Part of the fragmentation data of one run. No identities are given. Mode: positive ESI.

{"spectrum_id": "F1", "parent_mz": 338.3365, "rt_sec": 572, "x": [81.069, 241.882, 298.040, 321.321, 122.097, 236.248, 170.151, 177.160, 323.342, 296.318, 203.213, 325.304], "int": [100, 89, 70, 61, 52, 51, 49, 48, 44, 23, 15, 15]}

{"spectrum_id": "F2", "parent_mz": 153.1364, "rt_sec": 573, "x": [153.138, 134.098], "int": [100, 12]}

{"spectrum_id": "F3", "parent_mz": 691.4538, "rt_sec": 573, "x": [633.504, 173.151, 691.460, 634.514, 228.117, 119.084, 411.357, 101.096, 371.249, 673.462, 619.406, 309.224, 359.255, 389.251, 581.380, 373.248, 502.336, 563.361, 635.510, 622.410, 617.421, 80.950, 117.962, 231.200, 504.362, 661.441, 133.073, 688.115], "int": [100, 83, 66, 48, 32, 20, 19, 18, 18, 18, 18, 17, 17, 16, 16, 15, 15, 14, 14, 13, 13, 13, 13, 12, 12, 12, 12, 11]}

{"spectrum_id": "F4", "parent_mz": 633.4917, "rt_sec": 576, "x": [228.115, 491.177, 117.092, 352.015, 411.321, 405.310, 433.361, 468.406, 516.436, 589.999, 489.391, 412.352, 353.069, 378.995, 440.372, 585.520, 630.445, 256.115, 612.996, 628.422, 621.402, 531.266, 429.013, 385.319, 348.029, 243.012, 576.190, 183.174], "int": [100, 39, 36, 35, 33, 30, 30, 30, 30, 28, 27, 26, 24, 24, 24, 23, 23, 23, 23, 22, 20, 20, 19, 18, 17, 16, 15, 14]}

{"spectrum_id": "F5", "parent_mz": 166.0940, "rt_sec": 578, "x": [83.062, 124.086, 97.010], "int": [100, 86, 19]}

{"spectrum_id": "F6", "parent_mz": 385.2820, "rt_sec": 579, "x": [383.205, 285.134, 263.053, 228.122, 287.139, 323.894, 200.860, 188.077, 383.155, 230.017, 321.926], "int": [100, 52, 52, 41, 40, 39, 33, 28, 26, 20, 10]}

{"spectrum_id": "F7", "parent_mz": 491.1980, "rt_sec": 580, "x": [228.118, 286.080, 288.073, 82.939, 209.020, 450.993, 447.707, 246.815, 80.952, 439.802, 489.366, 373.922, 405.948, 286.134, 318.790, 446.987, 374.943, 451.779, 406.121, 471.791, 360.142, 257.111, 448.979, 398.788, 408.946, 410.984, 288.747, 286.791], "int": [100, 64, 45, 20, 19, 19, 18, 17, 17, 16, 16, 13, 13, 12, 11, 11, 10, 9, 9, 8, 8, 7, 7, 7, 7, 6, 5, 4]}

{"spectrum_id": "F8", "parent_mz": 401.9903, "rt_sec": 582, "x": [228.119, 155.114, 229.119, 230.080, 198.860, 343.220, 379.893, 298.036, 205.947, 359.849, 185.170, 359.708], "int": [100, 16, 12, 12, 11, 10, 9, 8, 7, 6, 2, 2]}

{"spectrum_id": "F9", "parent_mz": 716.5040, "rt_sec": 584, "x": [173.153, 115.112, 233.173, 243.175, 249.210, 101.101, 117.091, 231.191, 445.321, 712.811, 347.272, 81.034, 175.132, 301.207, 255.161, 429.281, 371.240, 387.266, 544.396, 214.152, 621.425, 389.279, 185.129, 228.120, 487.309, 617.416, 272.191, 485.342], "int": [100, 32, 24, 17, 15, 14, 14, 14, 11, 10, 9, 8, 8, 8, 8, 8, 8, 7, 7, 7, 6, 6, 6, 6, 6, 6, 6, 6]}

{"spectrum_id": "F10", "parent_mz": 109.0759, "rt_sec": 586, "x": [109.076, 89.507], "int": [100, 24]}

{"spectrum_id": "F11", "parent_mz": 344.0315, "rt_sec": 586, "x": [228.118, 183.104, 201.869, 265.059, 278.112, 229.132, 258.186, 284.042, 302.902, 269.147, 322.035, 244.857], "int": [100, 11, 11, 11, 10, 8, 8, 8, 8, 7, 6, 2]}

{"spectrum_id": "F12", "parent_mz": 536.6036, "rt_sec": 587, "x": [228.121, 534.593, 489.811, 284.323, 290.794, 318.798, 282.272, 98.983, 453.737, 286.082, 333.023, 298.344, 471.771, 262.042, 345.022, 363.779, 297.348, 282.298, 513.816, 299.295, 229.123, 533.306, 244.808, 494.976, 196.865, 246.809, 283.281, 320.785], "int": [100, 51, 45, 41, 29, 29, 29, 26, 26, 23, 23, 22, 21, 20, 19, 19, 19, 19, 19, 18, 18, 18, 17, 16, 16, 15, 15, 15]}

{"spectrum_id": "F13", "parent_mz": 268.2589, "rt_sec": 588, "x": [268.261, 251.109, 200.862, 224.179, 251.027], "int": [100, 21, 17, 17, 7]}

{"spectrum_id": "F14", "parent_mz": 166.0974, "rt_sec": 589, "x": [98.095, 149.067], "int": [100, 83]}

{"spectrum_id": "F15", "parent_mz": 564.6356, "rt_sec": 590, "x": [564.640, 313.376, 562.593, 562.621, 371.165, 562.433, 228.115, 312.361, 291.226, 296.322, 400.007, 254.819, 544.993, 299.303, 523.364, 339.785, 395.719, 528.935, 141.162, 330.979, 330.840, 521.902, 511.153, 298.348, 301.135, 288.811, 311.222, 441.292], "int": [100, 20, 14, 11, 10, 10, 9, 9, 9, 8, 8, 8, 8, 8, 7, 7, 7, 7, 7, 7, 6, 6, 6, 6, 5, 5, 3, 3]}

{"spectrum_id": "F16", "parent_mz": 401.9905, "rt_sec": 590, "x": [228.121, 400.312, 196.858, 80.947, 120.942, 229.123, 288.083, 230.844, 208.882, 343.117, 286.075, 316.092, 399.294, 398.728, 228.158, 399.675], "int": [100, 14, 10, 8, 8, 8, 6, 6, 5, 5, 4, 4, 4, 4, 3, 3]}

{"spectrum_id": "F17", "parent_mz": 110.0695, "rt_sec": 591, "x": [110.071, 109.078], "int": [100, 47]}

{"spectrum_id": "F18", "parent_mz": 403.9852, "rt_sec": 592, "x": [228.118, 229.123, 286.080, 196.871, 305.168, 230.920, 322.896, 302.797, 304.972, 228.153, 369.148, 229.011, 289.074, 227.926, 214.008, 227.871, 360.926, 336.127, 230.203], "int": [100, 60, 51, 21, 19, 18, 17, 16, 16, 14, 14, 14, 13, 9, 9, 9, 9, 5, 3]}

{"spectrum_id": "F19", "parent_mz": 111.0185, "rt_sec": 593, "x": [110.072, 111.093, 111.019, 111.059], "int": [100, 81, 47, 46]}

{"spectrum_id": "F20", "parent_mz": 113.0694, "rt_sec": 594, "x": [113.070, 112.099, 112.074], "int": [100, 47, 24]}

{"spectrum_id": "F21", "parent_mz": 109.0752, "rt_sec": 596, "x": [109.078, 108.065, 108.079], "int": [100, 15, 12]}

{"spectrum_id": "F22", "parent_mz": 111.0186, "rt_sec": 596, "x": [109.016], "int": [100]}

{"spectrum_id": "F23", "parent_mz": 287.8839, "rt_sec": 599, "x": [246.864, 172.861, 264.874, 287.885, 282.886, 200.869, 190.872, 202.870, 248.863, 201.863, 262.881, 236.878, 254.886, 226.893, 245.857, 208.887, 280.893, 203.891, 145.099, 213.898, 227.928, 269.786, 272.901, 244.917, 218.861, 249.895, 283.925, 128.939], "int": [100, 51, 32, 22, 19, 16, 15, 15, 14, 13, 11, 9, 9, 9, 8, 8, 8, 6, 6, 6, 6, 6, 6, 6, 5, 5, 5, 5]}

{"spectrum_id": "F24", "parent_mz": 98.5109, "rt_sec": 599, "x": [82.998, 87.004, 88.006, 97.009, 83.997, 87.022, 78.000, 96.010, 87.038, 90.007, 86.006, 90.943, 79.000, 89.965, 94.944], "int": [100, 98, 55, 46, 31, 24, 13, 13, 12, 12, 10, 10, 8, 7, 7]}

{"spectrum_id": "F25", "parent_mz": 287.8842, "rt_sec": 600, "x": [246.863, 172.860, 200.868, 282.887, 264.870, 190.876, 202.871, 247.864, 255.895, 139.991, 226.068, 286.270, 223.896, 218.877, 203.879, 208.883, 221.877, 283.885, 122.938, 156.872, 213.883, 185.064, 186.863, 249.889, 280.888, 265.879, 272.928, 248.860], "int": [100, 73, 53, 50, 49, 25, 20, 17, 16, 16, 16, 15, 15, 14, 13, 13, 13, 13, 12, 12, 12, 11, 10, 10, 10, 9, 9, 9]}

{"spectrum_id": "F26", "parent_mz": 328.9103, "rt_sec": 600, "x": [246.863, 264.873, 172.861, 282.884, 190.871, 200.867, 305.898, 247.863, 208.884, 287.889, 244.868, 202.870, 248.870, 328.915, 262.878, 220.881, 303.914, 226.892, 266.878, 265.876, 297.371, 284.880, 201.866, 263.872, 240.134, 249.908, 236.882, 309.988], "int": [100, 66, 54, 51, 26, 24, 23, 18, 17, 15, 15, 14, 14, 9, 6, 6, 6, 6, 5, 5, 5, 5, 5, 5, 4, 4, 4, 4]}

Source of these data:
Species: Homo sapiens
Instrument: maXis
Preparation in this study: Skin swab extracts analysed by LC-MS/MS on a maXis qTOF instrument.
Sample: material: skin swab extract
Project: skin swabs
